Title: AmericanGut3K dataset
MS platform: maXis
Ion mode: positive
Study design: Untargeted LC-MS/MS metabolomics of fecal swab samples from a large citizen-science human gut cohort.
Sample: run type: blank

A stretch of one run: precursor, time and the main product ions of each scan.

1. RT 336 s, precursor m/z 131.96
74.93 6
78.02 4
86.10 20
88.01 5
90.90 29
90.95 8
100.94 9
106.02 8
108.91 25
113.96 9
118.91 5
121.97 100
123.97 6
131.57 6
131.93 52
131.96 27
132.10 15

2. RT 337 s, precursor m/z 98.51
76.51 8
78.00 43
87.00 100
87.51 21
88.00 9
88.36 5
88.51 9
89.51 9
89.79 6
96.01 43
97.01 17
98.51 67

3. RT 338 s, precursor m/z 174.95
85.95 6
90.90 5
92.90 21
97.97 7
119.91 5
130.08 5
131.93 5
132.93 4
133.93 100
134.09 7
134.92 5
136.01 6
140.56 7
141.96 4
144.02 7
149.94 9
151.91 6
151.94 61
163.98 14
164.96 6
168.92 4
171.45 5
174.96 3

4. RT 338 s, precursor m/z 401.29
92.17 7
113.96 10
115.96 95
133.97 50
212.98 7
227.93 9
228.91 11
229.92 9
246.92 11
247.93 14
291.02 10
311.94 10
316.99 10
325.98 15
326.99 13
346.99 34
356.99 35
357.50 24
358.00 16
358.50 7
358.99 11
359.99 8
367.00 90
367.50 33
368.00 18
377.00 100
377.50 9
377.78 8
378.00 31
378.24 7
379.00 10
379.92 7
387.00 17
388.00 9
393.97 13
401.29 32

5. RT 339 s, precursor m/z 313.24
115.04 5
127.07 5
133.97 5
134.96 5
141.95 7
143.09 4
169.88 6
183.12 5
189.16 4
189.84 5
202.89 5
217.85 5
219.89 4
222.85 6
229.97 4
230.85 4
238.43 5
242.90 5
248.90 13
252.19 5
263.87 8
266.91 4
279.22 5
279.26 5
281.99 5
282.21 7
283.08 6
284.92 5
289.08 7
293.22 7
295.89 6
297.19 4
298.37 5
312.93 5
313.23 100
313.29 4

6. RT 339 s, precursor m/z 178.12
75.69 7
88.07 7
91.05 11
114.97 5
117.07 5
119.05 12
120.05 13
131.98 6
135.93 6
136.93 8
147.01 7
149.01 7
152.96 5
159.94 6
159.96 4
178.09 8
178.12 100

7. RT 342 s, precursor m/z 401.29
113.96 14
115.96 74
117.96 14
125.99 6
133.97 30
243.93 5
245.93 6
247.93 6
254.93 5
307.97 5
311.95 6
327.40 6
335.99 8
337.00 10
337.99 10
347.00 19
347.99 14
357.00 45
357.49 20
358.01 5
359.01 5
359.99 8
365.99 5
367.00 78
367.50 19
368.00 21
368.50 7
369.00 7
376.49 6
377.00 100
377.51 19
378.00 23
378.50 14
379.00 10
399.25 8
401.29 73

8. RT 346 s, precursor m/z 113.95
74.94 1
84.87 1
90.00 2
90.95 35
91.00 1
91.95 1
92.95 1
93.00 1
98.01 1
100.01 1
100.92 1
100.94 18
101.94 1
108.96 4
113.94 1
113.96 100
114.09 1

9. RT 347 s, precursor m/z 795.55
115.96 8
131.96 10
133.10 9
133.97 15
156.99 8
248.90 10
278.86 11
298.99 9
355.95 9
357.49 11
371.21 10
378.98 9
395.04 11
415.90 9
478.01 10
540.01 20
541.01 9
564.09 9
622.03 13
674.34 10
691.92 9
709.92 15
711.94 31
712.27 12
712.94 10
715.91 10
721.53 13
724.39 9
729.94 66
730.93 18
731.93 24
733.01 9
747.93 11
772.96 9
789.99 10
795.54 100

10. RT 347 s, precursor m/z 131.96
77.09 12
86.10 6
89.94 6
90.90 42
90.95 13
99.51 10
103.96 6
108.91 7
113.96 12
114.95 7
118.91 6
118.94 9
121.97 100
131.93 57
131.96 35
132.10 14

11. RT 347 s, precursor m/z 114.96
74.94 5
82.00 4
87.99 3
90.95 100
91.95 3
92.95 5
94.72 2
100.94 56
101.94 3
104.95 2
105.93 2
108.96 8
110.51 3
114.97 12

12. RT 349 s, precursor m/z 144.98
117.98 1
121.65 1
121.97 100
122.97 2
123.96 2
131.96 40
132.97 1
133.96 1
144.98 46

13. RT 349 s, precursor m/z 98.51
78.00 27
80.97 5
84.94 5
84.99 7
87.00 100
87.51 6
88.00 13
88.95 5
90.95 8
96.01 21
98.51 46

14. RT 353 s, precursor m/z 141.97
90.95 4
97.97 100
98.97 2
100.92 4
109.96 4
111.94 5
113.96 74
114.97 3
115.98 26
118.94 9
121.96 8
123.12 4
124.07 2
128.94 4
131.98 9
133.97 3
134.05 3
141.96 19

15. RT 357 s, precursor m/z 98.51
78.00 40
78.50 10
79.00 4
80.46 7
83.00 14
87.00 100
87.51 5
88.57 2
89.00 2
89.51 6
90.95 9
95.01 3
96.01 31
96.03 5
96.51 5
97.00 7
98.51 60

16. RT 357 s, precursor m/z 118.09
85.95 5
90.89 3
96.52 4
117.94 5
117.96 11
118.09 100

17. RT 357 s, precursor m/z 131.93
86.07 11
86.09 20
88.00 8
90.90 18
90.95 8
93.29 7
96.51 9
105.95 5
108.92 25
108.99 8
113.96 16
118.91 12
121.97 100
131.93 65
131.96 27

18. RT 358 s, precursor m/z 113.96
83.05 1
90.95 48
91.49 2
92.75 1
92.95 1
99.95 1
100.94 35
101.94 1
105.99 2
108.96 8
113.94 2
113.96 100
114.24 1

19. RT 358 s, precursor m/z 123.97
90.95 20
99.95 28
100.95 18
103.82 5
108.96 3
109.94 6
113.90 2
113.96 100
114.97 8
115.95 8
115.96 10
117.94 4
123.96 18
124.04 3
124.08 11

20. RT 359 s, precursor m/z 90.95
78.00 10
78.50 16
79.00 10
80.00 8
84.00 7
87.01 30
87.51 100
88.01 33
88.50 6
89.00 9
90.90 4

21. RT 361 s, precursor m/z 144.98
103.96 2
121.97 100
122.97 3
123.97 2
131.96 40
132.96 1
133.96 2
144.98 41

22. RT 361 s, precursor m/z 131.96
86.10 9
90.90 41
90.94 10
108.91 19
113.96 22
114.95 5
121.97 84
131.93 100
131.96 69
132.01 7

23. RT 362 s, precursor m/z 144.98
121.97 100
123.97 2
131.96 41
132.96 3
144.98 48

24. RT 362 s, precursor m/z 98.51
78.00 29
79.00 7
83.50 5
86.01 8
87.00 100
87.50 13
88.01 4
88.95 5
89.51 9
90.95 5
96.01 33
96.51 14
98.51 43

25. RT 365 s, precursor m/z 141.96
74.95 9
90.95 21
97.97 100
98.97 4
101.95 5
113.96 83
114.93 11
115.98 12
118.94 21
118.97 7
129.93 6
131.98 22
132.32 4
132.95 8
136.94 5
136.95 11
141.95 10

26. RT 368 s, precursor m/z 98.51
78.00 27
83.00 6
86.01 17
87.00 100
88.01 13
89.51 13
94.00 9
96.01 35
98.51 68

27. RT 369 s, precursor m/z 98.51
77.00 3
77.51 4
78.00 35
79.00 4
83.00 4
86.00 7
87.00 96
87.10 4
88.01 11
89.51 5
89.97 5
90.95 5
96.01 47
96.51 8
97.01 5
98.44 3
98.51 100
98.65 3

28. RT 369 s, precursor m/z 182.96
83.93 3
89.94 2
90.95 2
97.97 62
111.95 2
113.96 25
114.95 2
115.98 5
116.94 2
118.94 4
120.92 4
125.96 2
126.94 2
131.97 6
132.94 2
136.96 2
137.96 3
141.96 100
142.96 3
143.93 2
149.94 2
155.98 5
159.93 2
159.97 78
160.97 5
164.98 2
177.96 2
177.98 5
182.96 3
182.99 2

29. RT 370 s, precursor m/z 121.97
85.94 3
90.95 14
92.90 5
95.95 2
97.95 3
99.95 34
109.94 8
110.95 2
111.97 3
113.96 100
115.92 2
115.94 8
117.96 8
121.97 43

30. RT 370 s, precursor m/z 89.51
78.00 28
78.65 1
79.00 1
83.00 4
84.50 1
86.01 3
86.51 2
87.00 100
87.50 10

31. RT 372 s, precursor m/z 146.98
121.97 3
122.97 1
123.96 100
131.96 2
132.96 2
133.96 51
146.98 56

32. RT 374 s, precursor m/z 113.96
88.96 1
90.92 1
90.95 41
91.00 1
91.07 1
100.00 1
100.94 17
101.94 1
103.00 1
103.51 1
103.94 1
108.01 1
108.96 5
113.91 1
113.96 100
114.08 1

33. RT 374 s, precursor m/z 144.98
121.97 100
122.97 1
123.96 4
131.96 44
144.98 34

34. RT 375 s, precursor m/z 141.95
90.95 7
97.97 100
98.97 6
112.95 4
113.96 53
114.97 14
115.98 29
118.92 4
118.95 17
121.97 4
131.98 17
132.96 3
136.94 10
138.96 3
141.96 33
142.13 4

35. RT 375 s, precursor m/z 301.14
110.10 8
118.94 5
139.16 7
172.95 8
197.89 4
202.86 6
225.89 5
228.49 5
254.88 11
261.96 6
264.24 6
265.25 5
282.28 15
283.17 8
285.05 7
295.42 7
295.89 8
298.57 6
301.10 9
301.14 100
301.31 7

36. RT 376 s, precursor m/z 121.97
80.98 4
87.94 3
90.48 4
90.95 25
99.95 86
105.96 6
107.95 6
109.52 4
109.94 22
111.97 7
113.96 100
117.96 11
118.22 9
121.97 57

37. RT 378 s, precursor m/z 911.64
154.99 4
157.35 4
194.00 5
209.02 4
233.83 7
251.02 4
252.09 7
255.84 5
268.95 4
286.41 8
344.34 8
419.13 5
426.07 7
463.70 6
506.68 4
515.65 4
617.44 5
620.97 5
641.62 4
694.35 7
713.05 5
739.96 5
753.92 5
754.92 6
789.97 4
824.21 5
835.59 6
839.77 4
844.52 4
864.85 5
871.06 5
872.04 7
896.72 5
896.82 4
911.45 6
911.64 100

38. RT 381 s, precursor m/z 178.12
91.05 4
118.95 5
119.05 21
128.95 6
153.94 5
154.94 5
178.12 100

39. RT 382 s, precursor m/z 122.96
89.94 2
90.95 10
96.99 3
99.95 45
100.94 3
108.94 2
109.94 6
110.94 2
113.96 100
115.94 5
117.96 3
122.96 21
123.11 3

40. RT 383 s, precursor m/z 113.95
79.89 2
90.95 50
93.98 2
100.94 23
103.01 1
108.94 1
108.96 2
113.80 1
113.96 100
114.09 2
